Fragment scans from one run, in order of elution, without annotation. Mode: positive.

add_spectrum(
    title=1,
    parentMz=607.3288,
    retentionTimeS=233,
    mz_values=np.array([89.058,128.948,143.068,177.114,185.120,189.892,193.037,203.135,216.923,217.137,221.153,228.952,240.129,307.151,334.943,335.122,341.734,344.093,358.978,397.239,469.352,478.888,551.383,557.309,579.093,582.138,584.983,586.659,592.666,598.456,607.326]),
    intensity_values=np.array([7,7,7,12,7,6,8,8,10,6,11,7,7,7,7,7,10,12,7,5,8,7,8,7,9,7,8,14,12,7,100])
)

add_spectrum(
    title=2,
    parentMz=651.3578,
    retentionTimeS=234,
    mz_values=np.array([120.082,133.085,195.122,199.150,215.135,216.134,217.135,230.152,241.013,243.154,246.152,259.148,274.168,302.677,340.924,343.086,356.131,367.208,426.807,432.229,438.505,499.099,505.335,507.207,548.340,562.005,570.676,589.222,601.184,612.216,618.316,622.026,623.032,647.400,649.208,651.356]),
    intensity_values=np.array([4,15,7,5,6,6,8,6,5,8,7,7,6,9,7,4,5,4,7,5,6,7,5,5,6,4,6,7,5,5,7,5,5,4,5,100])
)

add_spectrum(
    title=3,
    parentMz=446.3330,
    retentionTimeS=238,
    mz_values=np.array([95.011,149.026,195.142,206.053,220.079,243.103,271.211,313.125,324.183,326.997,327.106,344.791,367.882,371.089,388.075,397.009,400.967,421.853,426.124,428.261,428.315,428.943,429.316,430.263,430.307,446.331]),
    intensity_values=np.array([8,7,7,5,7,8,19,5,7,8,6,11,11,5,7,5,5,5,7,9,100,6,33,5,8,14])
)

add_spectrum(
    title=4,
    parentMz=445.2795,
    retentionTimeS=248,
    mz_values=np.array([77.054,135.117,163.003,163.075,168.899,173.104,183.105,191.957,215.125,221.133,247.844,255.230,316.865,325.206,343.215,363.800,371.167,372.049,381.281,386.354,406.993,421.942,430.335,435.004,438.957,443.262,443.294,445.279]),
    intensity_values=np.array([6,11,7,7,11,8,16,8,8,6,5,6,10,7,7,6,10,13,6,11,7,8,7,10,6,7,12,100])
)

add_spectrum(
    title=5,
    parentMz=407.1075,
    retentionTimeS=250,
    mz_values=np.array([78.033,106.028,107.030,124.039,125.042,229.059,407.107]),
    intensity_values=np.array([11,53,7,100,13,6,10])
)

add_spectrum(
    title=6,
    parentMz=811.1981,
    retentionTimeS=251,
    mz_values=np.array([78.035,79.037,96.042,106.027,107.033,124.038,155.059,185.066,211.142,229.064,257.084,395.104,443.103,460.116,688.165,689.165,811.204]),
    intensity_values=np.array([4,2,2,56,5,8,2,4,3,5,2,3,2,3,4,4,100])
)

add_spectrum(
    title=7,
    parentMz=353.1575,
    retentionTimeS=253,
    mz_values=np.array([93.067,107.050,133.107,151.111,157.099,161.059,173.088,175.110,185.098,191.107,226.972,230.926,235.133,236.136,271.009,293.141,294.287,295.147,349.006,351.210,353.159]),
    intensity_values=np.array([6,6,5,10,11,7,6,14,6,8,5,10,28,10,12,32,6,6,10,6,100])
)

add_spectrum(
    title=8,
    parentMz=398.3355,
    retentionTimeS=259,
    mz_values=np.array([107.072,133.969,142.984,149.016,155.107,181.102,183.082,211.122,233.916,237.108,246.927,288.925,296.894,299.168,329.134,333.338,334.863,340.783,341.237,341.806,342.182,345.211,346.993,355.138,355.190,357.002,364.045,374.280,377.011,379.204,396.233,396.262,396.320]),
    intensity_values=np.array([36,66,55,28,36,60,25,30,45,28,39,33,40,31,49,37,34,42,36,25,28,27,33,51,42,28,31,34,100,27,33,66,58])
)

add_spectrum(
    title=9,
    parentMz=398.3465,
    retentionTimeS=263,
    mz_values=np.array([101.040,115.957,126.126,133.974,152.988,167.998,196.865,203.140,209.135,213.096,225.961,247.939,254.925,272.083,277.146,280.882,296.737,301.803,311.159,338.207,346.995,356.994,363.019,363.123,364.173,367.005,368.972,373.005,373.969,377.010,379.312,388.471,396.324,398.342]),
    intensity_values=np.array([4,4,4,4,3,3,4,4,4,6,4,5,5,3,6,3,3,3,5,6,5,10,4,3,4,4,3,4,3,11,3,5,5,100])
)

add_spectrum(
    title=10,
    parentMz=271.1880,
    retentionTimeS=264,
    mz_values=np.array([102.941,127.032,152.951,169.047,185.134,223.900,234.152,237.020,254.097,254.194,266.924,271.188]),
    intensity_values=np.array([10,9,11,9,9,8,6,6,9,6,7,100])
)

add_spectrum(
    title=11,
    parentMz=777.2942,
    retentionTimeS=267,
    mz_values=np.array([129.074,133.104,143.080,215.030,221.114,260.185,284.090,341.064,361.177,363.119,386.118,388.856,397.238,450.217,452.931,461.044,465.092,474.142,487.192,502.174,503.210,518.998,521.270,534.974,583.023,588.563,615.020,621.068,656.999,674.998,728.975,733.974,773.375,774.383,775.751,777.293]),
    intensity_values=np.array([8,9,9,11,9,9,9,7,10,9,10,7,7,9,9,11,9,9,8,10,8,9,9,9,8,14,15,9,8,8,11,7,9,14,11,100])
)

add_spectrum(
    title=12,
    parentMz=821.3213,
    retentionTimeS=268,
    mz_values=np.array([133.084,159.007,221.119,247.133,274.864,275.090,295.065,295.153,328.668,334.044,343.026,349.118,386.096,416.754,485.930,555.293,559.200,602.800,619.030,628.997,675.844,689.295,707.270,716.953,755.025,760.307,761.311,765.443,784.009,786.539,799.995,801.338,817.315,817.360,817.903,821.320]),
    intensity_values=np.array([7,7,10,8,7,7,6,7,8,10,8,6,12,10,7,7,7,7,7,6,10,7,11,7,10,8,6,10,7,10,9,6,6,7,10,100])
)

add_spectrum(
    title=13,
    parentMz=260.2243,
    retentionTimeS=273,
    mz_values=np.array([155.971,183.075,183.169,198.185,218.213,237.920]),
    intensity_values=np.array([9,14,13,100,21,8])
)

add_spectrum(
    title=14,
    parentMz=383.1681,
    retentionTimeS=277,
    mz_values=np.array([88.046,93.075,101.000,111.082,121.100,135.080,162.145,167.108,181.084,181.125,215.093,239.172,261.145,291.064,300.194,303.132,321.165,322.167,323.144,324.151,335.129,341.182,346.210,362.017,381.190,383.170]),
    intensity_values=np.array([3,6,4,4,9,3,4,4,4,4,4,3,4,4,4,3,17,4,15,5,4,4,3,4,79,100])
)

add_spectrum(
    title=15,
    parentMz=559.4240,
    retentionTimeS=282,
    mz_values=np.array([83.047,118.089,123.079,130.067,159.140,167.143,168.997,175.128,232.013,241.969,248.156,252.182,258.967,291.219,335.137,351.063,352.109,426.099,431.272,436.048,473.210,479.891,493.071,508.083,513.121,519.266,523.230,524.263,528.033,534.228,538.077,541.399,543.429,551.319,557.240,557.322]),
    intensity_values=np.array([31,21,26,18,24,25,24,20,20,17,16,27,19,29,30,31,21,21,31,20,32,25,23,26,22,23,18,30,22,28,17,100,17,23,22,18])
)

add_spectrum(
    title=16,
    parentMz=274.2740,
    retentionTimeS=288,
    mz_values=np.array([88.076,131.075,155.145,155.975,169.205,255.117,255.256,257.260,263.867,274.277]),
    intensity_values=np.array([6,5,7,5,4,4,8,6,4,100])
)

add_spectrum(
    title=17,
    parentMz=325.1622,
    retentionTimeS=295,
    mz_values=np.array([98.984,121.026,124.116,147.119,153.005,177.112,198.990,262.268,264.162,265.139,277.170,278.889,279.008,309.252,323.174,325.164]),
    intensity_values=np.array([6,9,5,9,5,8,6,6,6,10,6,8,5,12,23,100])
)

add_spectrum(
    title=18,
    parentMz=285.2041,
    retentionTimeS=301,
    mz_values=np.array([76.038,83.051,98.977,123.114,162.882,200.931,283.257,285.202]),
    intensity_values=np.array([7,7,6,10,8,8,6,100])
)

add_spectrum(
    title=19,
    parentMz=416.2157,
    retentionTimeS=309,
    mz_values=np.array([119.085,120.089,135.080]),
    intensity_values=np.array([100,15,16])
)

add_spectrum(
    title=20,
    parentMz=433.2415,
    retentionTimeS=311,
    mz_values=np.array([107.090,119.085,120.089,129.054,133.068,135.080,136.085,147.068,191.039,245.975,263.129,269.108,277.006,277.022,281.138,351.125,405.104,405.159,406.164,415.212,416.210,417.219,423.173,424.169,430.134]),
    intensity_values=np.array([5,100,18,10,11,24,11,8,4,4,5,4,5,6,29,4,4,18,5,50,13,5,13,5,9])
)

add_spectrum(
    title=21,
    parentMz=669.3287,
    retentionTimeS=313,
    mz_values=np.array([135.079,200.101,204.974,303.916,321.147,343.133,345.135,352.212,357.109,357.147,358.138,358.161,359.131,359.168,360.058,378.360,391.160,411.217,412.195,429.266,438.197,489.351,507.224,511.288,517.889,525.294,549.295,607.376,664.037,669.325]),
    intensity_values=np.array([5,5,4,5,6,5,14,6,7,100,8,10,7,7,6,6,6,7,4,4,5,8,5,5,4,7,6,4,4,9])
)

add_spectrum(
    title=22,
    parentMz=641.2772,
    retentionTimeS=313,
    mz_values=np.array([117.066,130.072,131.089,133.101,136.071,145.070,157.098,159.118,185.025,199.146,211.149,256.116,257.193,259.163,313.180,331.182,343.125,366.189,371.021,373.130,401.200,460.232,484.693,497.036,519.249,521.239,522.231,526.304,533.238,578.264,579.275,581.247,582.266,583.344,620.934,641.279]),
    intensity_values=np.array([8,8,12,7,8,10,7,8,6,23,10,7,6,7,8,6,8,9,8,10,14,8,9,10,14,22,9,12,6,8,15,16,9,7,6,100])
)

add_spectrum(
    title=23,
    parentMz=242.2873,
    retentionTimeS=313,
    mz_values=np.array([93.069,123.118,125.096,150.978,184.207,192.977,196.110,202.216,228.913,242.283]),
    intensity_values=np.array([6,13,5,9,5,5,6,26,5,100])
)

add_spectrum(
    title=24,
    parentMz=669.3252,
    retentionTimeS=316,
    mz_values=np.array([111.116,135.080,137.130,171.114,202.132,202.809,205.123,229.020,239.092,247.160,321.155,343.140,351.132,357.109,357.147,359.066,359.155,371.160,375.159,385.111,385.204,387.146,426.254,437.187,457.983,489.287,490.346,496.196,512.270,517.129,549.296,571.352,589.374,608.324,610.290,649.277]),
    intensity_values=np.array([6,5,6,5,6,10,6,5,5,5,5,8,6,7,100,7,12,6,9,6,5,6,10,7,6,5,6,5,7,7,7,15,5,6,5,6])
)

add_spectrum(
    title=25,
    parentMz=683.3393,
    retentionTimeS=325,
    mz_values=np.array([124.081,147.119,159.099,175.136,214.216,227.173,231.021,241.087,295.149,333.866,335.169,336.127,355.218,357.148,357.239,358.133,359.145,363.243,367.251,371.163,372.130,372.163,375.149,389.168,418.083,421.052,473.247,502.256,503.268,525.959,593.274,630.785,675.056,680.072,681.113,681.340]),
    intensity_values=np.array([10,9,9,8,11,7,7,8,11,8,18,12,7,100,12,10,14,8,8,92,9,17,13,9,8,8,8,8,8,11,10,11,7,8,13,7])
)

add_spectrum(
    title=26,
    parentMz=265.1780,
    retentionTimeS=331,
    mz_values=np.array([98.984,109.101,160.062,184.028,207.065,253.072,265.175]),
    intensity_values=np.array([15,8,8,8,5,7,100])
)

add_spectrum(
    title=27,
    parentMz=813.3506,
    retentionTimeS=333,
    mz_values=np.array([115.957,139.022,159.119,169.124,184.127,197.137,215.129,236.155,269.193,277.175,293.211,309.214,311.202,313.200,371.221,391.231,411.317,431.248,511.269,513.269,529.254,621.302,633.325,693.312,751.341,751.374,752.356,753.328,754.338,755.332,798.807,810.350,811.349,811.370,811.529,813.353]),
    intensity_values=np.array([7,6,6,8,7,7,12,7,8,7,6,8,33,7,6,7,8,9,7,9,7,9,8,27,18,19,15,38,14,7,7,8,23,25,9,100])
)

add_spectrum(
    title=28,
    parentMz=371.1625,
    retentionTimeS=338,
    mz_values=np.array([109.103,117.092,145.018,149.134,172.018,189.163,209.979,252.201,279.181,287.236,300.887,309.035,313.864,329.186,337.170,346.205,351.170,356.063,369.241,369.659,371.162]),
    intensity_values=np.array([6,6,7,7,6,11,5,7,5,8,7,10,6,5,5,5,8,8,7,8,100])
)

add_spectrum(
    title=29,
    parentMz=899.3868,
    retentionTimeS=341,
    mz_values=np.array([95.048,118.071,143.085,169.098,170.106,195.117,201.160,209.192,220.173,235.114,327.123,337.227,338.219,368.199,387.195,423.212,435.451,439.317,457.252,490.761,494.773,543.306,658.335,659.297,719.350,732.580,779.347,779.373,780.350,837.386,838.407,839.354,840.373,896.409,897.414,899.394]),
    intensity_values=np.array([11,6,6,7,7,7,7,7,6,5,6,6,14,5,6,6,8,6,5,7,6,6,7,6,7,8,6,6,5,10,6,24,7,7,37,100])
)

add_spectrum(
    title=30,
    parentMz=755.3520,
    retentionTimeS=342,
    mz_values=np.array([133.091,137.096,148.092,167.086,185.130,190.130,207.145,249.154,258.978,263.161,287.201,292.222,316.211,371.161,379.187,385.194,453.267,455.241,456.242,513.282,515.276,519.309,534.848,575.309,589.325,596.310,635.306,671.483,695.334,710.448,732.011,737.104,751.369,752.347,753.364,755.350]),
    intensity_values=np.array([10,8,8,10,25,10,10,8,8,9,8,8,8,13,9,9,11,14,10,13,17,8,9,12,10,8,15,11,17,11,9,8,10,13,100,74])
)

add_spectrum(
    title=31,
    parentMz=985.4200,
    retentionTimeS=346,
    mz_values=np.array([115.055,121.099,147.122,149.098,153.070,173.134,185.134,197.141,210.142,233.132,237.167,247.150,270.166,327.098,350.150,479.582,567.361,595.329,625.296,683.357,711.296,745.339,805.383,807.379,863.401,923.405,924.406,925.366,925.418,925.484,925.827,927.408,977.371,981.446,983.447,985.424]),
    intensity_values=np.array([8,8,10,8,8,16,9,11,11,12,15,10,15,9,10,10,8,8,10,14,8,11,16,15,11,8,9,8,19,12,10,17,10,10,19,100])
)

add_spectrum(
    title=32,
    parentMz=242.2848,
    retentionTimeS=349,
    mz_values=np.array([105.070,112.055,137.096,137.134,141.095,183.177,225.161,226.941,242.286]),
    intensity_values=np.array([10,10,11,12,12,9,7,12,100])
)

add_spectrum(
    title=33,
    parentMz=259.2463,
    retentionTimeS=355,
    mz_values=np.array([85.100,212.239,230.247,231.251,232.251,240.190,240.231,259.246]),
    intensity_values=np.array([7,10,100,21,10,5,30,36])
)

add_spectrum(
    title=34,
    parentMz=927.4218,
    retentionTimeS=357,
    mz_values=np.array([89.057,119.088,148.892,155.076,161.010,175.163,183.113,187.112,187.154,223.156,225.162,249.210,258.144,275.176,289.189,318.024,366.267,451.313,505.234,511.254,563.104,571.859,622.317,626.336,627.306,687.324,709.854,807.382,831.364,865.410,867.394,867.478,923.437,924.542,925.423,927.412]),
    intensity_values=np.array([10,13,15,9,9,13,9,9,10,12,13,11,12,9,9,8,9,11,9,10,9,10,9,13,9,20,9,10,11,27,20,12,15,9,46,100])
)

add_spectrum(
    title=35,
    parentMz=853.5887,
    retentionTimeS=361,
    mz_values=np.array([89.059,117.073,117.089,121.098,133.089,145.098,171.062,177.113,261.124,264.102,281.165,285.159,313.181,385.175,424.193,433.262,443.185,489.233,496.272,499.299,573.306,657.378,675.340,695.819,696.356,702.425,735.351,737.494,751.262,777.412,789.478,793.385,806.778,849.388,851.568,853.593]),
    intensity_values=np.array([6,8,7,7,9,6,8,7,6,6,7,9,5,6,8,7,7,11,6,7,9,6,7,7,9,9,7,10,6,8,6,9,8,7,7,100])
)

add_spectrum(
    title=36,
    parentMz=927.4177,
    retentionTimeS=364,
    mz_values=np.array([89.061,118.077,131.083,133.100,145.105,157.105,169.105,213.139,225.164,251.145,299.148,305.235,306.234,317.129,385.177,425.253,426.295,527.130,571.384,586.370,625.333,685.355,688.339,712.345,747.364,769.336,785.060,807.359,807.403,867.065,867.408,868.400,923.553,925.441,925.551,927.427]),
    intensity_values=np.array([13,6,5,6,5,8,5,5,7,5,5,6,6,5,11,5,5,5,5,5,5,5,8,5,13,5,5,6,8,5,20,6,8,23,6,100])
)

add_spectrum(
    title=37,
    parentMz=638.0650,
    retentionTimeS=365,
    mz_values=np.array([85.100,89.060,121.066,133.085,135.104,146.094,147.082,165.092,166.091,177.103,188.104,219.118,221.142,247.831,257.813,269.205,276.151,291.229,309.191,318.242,333.218,341.202,352.210,377.739,407.212,495.261,515.304,630.392,632.045,636.482,638.058]),
    intensity_values=np.array([58,34,32,75,26,34,27,34,72,31,54,30,87,28,33,28,24,73,35,25,25,26,38,32,34,71,25,28,25,24,100])
)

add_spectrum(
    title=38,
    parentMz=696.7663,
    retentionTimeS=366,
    mz_values=np.array([87.042,89.057,115.074,121.064,124.082,131.081,133.085,147.080,165.094,177.115,178.119,199.142,210.120,221.138,247.206,255.218,276.160,287.144,291.235,315.236,337.216,407.200,455.927,457.257,495.264,517.287,567.309,577.295,578.297,580.675,637.323,638.313,693.118,694.769,695.109,696.765]),
    intensity_values=np.array([16,20,12,14,18,13,100,25,11,13,10,12,19,16,13,14,18,20,25,11,17,13,11,19,13,15,16,23,12,12,38,12,11,26,65,60])
)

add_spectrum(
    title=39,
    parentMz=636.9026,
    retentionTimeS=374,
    mz_values=np.array([85.100,89.059,121.064,122.067,124.081,133.085,144.077,147.080,165.096,177.112,178.117,209.118,221.136,243.156,247.206,265.166,291.230,317.248,333.722,335.260,353.216,397.244,407.202,451.227,495.253,539.280,577.323,625.916,626.417,626.920,628.389,628.898,634.428,634.928,635.353,636.908]),
    intensity_values=np.array([10,54,9,8,8,53,6,7,6,38,6,6,17,5,31,9,20,8,5,6,6,6,8,15,15,8,6,18,18,9,18,7,22,21,5,100])
)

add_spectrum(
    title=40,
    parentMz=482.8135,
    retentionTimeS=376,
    mz_values=np.array([85.102,86.102,89.057,114.091,121.064,122.065,127.149,133.085,134.088,135.080,144.076,177.111,209.113,210.105,219.012,219.124,227.201,228.204,248.130,327.212,375.210,411.233,411.736,419.218,420.237,465.251,473.324,474.297,481.306]),
    intensity_values=np.array([60,17,100,16,69,18,70,80,36,24,25,26,20,16,20,17,48,25,18,22,16,48,19,19,20,19,16,17,33])
)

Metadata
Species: Homo sapiens
Instrument: maXis
Study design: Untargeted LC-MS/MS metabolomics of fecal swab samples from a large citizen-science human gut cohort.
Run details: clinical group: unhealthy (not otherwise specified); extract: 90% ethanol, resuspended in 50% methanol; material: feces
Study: AmericanGut3K dataset
Tags: Fecal
